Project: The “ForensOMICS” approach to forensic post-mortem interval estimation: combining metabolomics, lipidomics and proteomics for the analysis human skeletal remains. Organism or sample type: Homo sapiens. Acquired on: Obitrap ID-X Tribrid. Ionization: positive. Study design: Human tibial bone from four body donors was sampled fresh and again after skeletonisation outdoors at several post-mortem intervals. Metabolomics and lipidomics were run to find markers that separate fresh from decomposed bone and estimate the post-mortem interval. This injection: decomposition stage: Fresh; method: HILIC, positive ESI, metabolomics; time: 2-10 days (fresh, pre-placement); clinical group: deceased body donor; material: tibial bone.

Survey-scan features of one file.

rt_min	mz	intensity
2.51	333.2526	4.1e4
2.52	355.2583	1.2e5
2.52	721.5046	9.8e4
2.52	614.1708	6.0e4
2.52	644.4070	5.0e4
2.52	471.7944	4.9e4
2.52	525.0410	4.3e4
2.55	238.1641	8.0e4
2.55	462.3306	7.3e4
2.55	503.3107	5.1e4
2.55	443.3389	4.0e4
2.56	173.4611	3.1e5
2.56	904.6901	2.7e5
2.56	440.3473	2.6e5
2.56	948.7164	2.3e5
2.56	992.7429	2.3e5
2.56	832.6330	1.9e5
2.56	728.5862	1.8e5
2.56	816.6382	1.8e5
2.56	772.6119	1.7e5
2.56	744.5814	1.3e5
2.56	640.5339	1.3e5
2.56	438.3778	1.3e5
2.56	945.6490	1.2e5
2.56	612.5027	1.1e5
2.56	656.5288	1.1e5
2.56	508.4556	1.0e5
2.56	675.4380	9.5e4
2.56	709.5132	9.0e4
2.56	422.3835	8.5e4
2.56	717.5204	8.2e4
2.56	685.5639	7.9e4
2.56	540.4454	7.8e4
2.56	556.4400	7.5e4
2.56	629.4686	7.4e4
2.56	327.3804	6.9e4
2.56	466.4092	6.6e4
2.56	624.9545	6.6e4
2.56	137.0704	5.5e4
2.56	892.5388	5.4e4
2.56	305.1561	5.3e4
2.56	480.4247	5.2e4
2.56	713.0077	5.2e4
2.56	392.3729	5.1e4
2.56	420.4040	4.8e4
2.56	510.4352	4.7e4
2.57	329.2424	7.3e4
2.57	572.9317	5.3e4
2.57	203.9708	4.8e4
2.57	139.1224	4.7e4
2.57	569.3492	4.5e4
2.57	215.1746	4.4e4
2.57	244.9973	4.4e4
2.58	312.2005	1.5e5
2.58	434.2982	1.3e5
2.58	253.1636	1.0e5
2.58	431.2889	8.7e4
2.58	568.4765	7.8e4
2.58	287.2319	7.3e4
2.58	421.3055	6.7e4
2.58	697.4502	6.6e4
2.58	719.4642	6.4e4
2.58	342.2116	5.8e4
2.58	457.3739	5.5e4
2.58	298.2002	5.4e4
2.59	395.2896	1.1e5
2.59	514.0087	1.1e5
2.59	298.1850	6.8e4
2.60	501.0139	2.2e5
2.60	503.0117	1.3e5
2.60	386.3009	1.0e5
2.60	411.3210	9.0e4
2.60	432.2941	8.8e4
2.60	447.2817	7.9e4
2.60	390.2842	7.2e4
2.60	516.0060	6.2e4
2.60	416.2997	5.6e4
2.61	256.1647	2.9e5
2.61	232.0265	2.5e5
2.61	436.3159	2.4e5
2.61	271.1643	1.9e5
2.61	317.2099	1.9e5
2.61	245.1123	1.9e5
2.61	344.1808	1.8e5
2.61	385.2073	1.7e5
2.61	257.1487	1.7e5
2.61	121.9657	1.7e5
2.61	330.2011	1.6e5
2.61	371.1594	1.6e5
2.61	351.2156	1.6e5
2.61	284.1594	1.4e5
2.61	335.2205	1.4e5
2.61	427.3155	1.4e5
2.61	229.1174	1.4e5
2.61	123.0435	1.3e5
2.61	402.2327	1.3e5
2.61	369.2260	1.3e5
2.61	116.0701	1.2e5
2.61	500.3067	1.2e5
2.61	356.2172	1.1e5
2.61	197.0914	1.1e5
2.61	232.1535	1.1e5
2.61	230.1492	8.9e4
2.61	401.3003	8.5e4
2.61	299.1992	8.4e4
2.61	312.1542	7.9e4
2.61	167.1173	7.3e4
2.61	211.1071	5.3e4
2.62	460.3116	2.8e5
2.62	211.1433	2.5e5
2.62	239.1379	2.4e5
2.62	409.1829	2.4e5
2.62	333.2048	1.9e5
2.62	227.1382	1.9e5
2.62	430.2641	1.9e5
2.62	356.3515	1.9e5
2.62	331.1964	1.8e5
2.62	186.2209	1.6e5
2.62	213.1226	1.5e5
2.62	596.5077	1.4e5
2.62	272.2574	1.4e5
2.62	386.2381	1.4e5
2.62	312.1906	1.4e5
2.62	402.3571	1.4e5
2.62	504.3369	1.3e5
2.62	241.1174	1.3e5
2.62	315.2017	1.2e5
2.62	562.3413	1.2e5
2.62	518.3157	1.2e5
2.62	393.2244	1.2e5
2.62	474.2897	1.2e5
2.62	650.3933	1.2e5
2.62	186.1118	1.2e5
2.62	227.1018	1.1e5
2.62	404.2636	1.1e5
2.62	358.3672	1.1e5
2.62	278.1469	1.1e5
2.62	187.1435	1.1e5
2.62	256.1283	1.1e5
2.62	409.2192	1.0e5
2.62	280.1644	1.0e5
2.62	267.1696	9.9e4
2.62	293.2101	9.7e4
2.62	446.2587	9.6e4
2.62	355.1968	9.6e4
2.62	103.9551	9.2e4
2.62	358.2067	9.2e4
2.62	268.1282	9.2e4
2.62	663.4518	8.9e4
2.62	267.0943	7.9e4
2.62	341.1809	7.8e4
2.62	366.1627	7.7e4
2.62	125.0705	7.4e4
2.62	128.0701	7.3e4
2.62	367.2099	7.0e4
2.62	270.1438	7.0e4
2.62	140.0701	6.8e4
2.62	311.2205	6.7e4
2.62	139.0861	6.6e4
2.62	293.1462	6.4e4
2.62	641.5372	5.9e4
2.62	267.1309	5.6e4
2.62	187.1256	5.1e4
2.62	279.1310	5.1e4
2.63	357.3466	2.8e5
2.63	330.3356	1.8e5
2.63	177.1016	1.7e5
2.63	243.1331	1.0e5
2.63	383.2284	4.2e4
2.64	201.0434	2.3e5
2.64	541.2614	1.0e5
2.64	401.2386	9.2e4
2.64	111.0549	8.9e4
2.65	752.1872	2.8e5
2.65	294.1050	2.7e5
2.65	306.2418	2.7e5
2.65	453.2088	2.3e5
2.65	233.0778	2.3e5
2.65	157.1694	2.2e5
2.65	308.1207	1.9e5
2.65	365.1568	1.9e5
2.65	569.3126	1.8e5
2.65	277.1038	1.6e5
2.65	107.0698	1.3e5
2.65	252.1312	1.2e5
2.65	754.1856	1.2e5
2.65	174.1119	1.1e5
2.65	318.2993	1.1e5
2.65	329.3152	1.1e5
2.65	254.1128	9.1e4
2.65	296.1031	8.8e4
2.65	385.2552	8.1e4
2.65	374.1809	8.0e4
2.65	625.7270	8.0e4
2.65	259.1279	7.6e4
2.65	400.2541	7.2e4
2.65	517.1876	6.9e4
2.65	612.4245	6.0e4
2.65	230.1381	4.9e4
2.65	184.1074	4.5e4
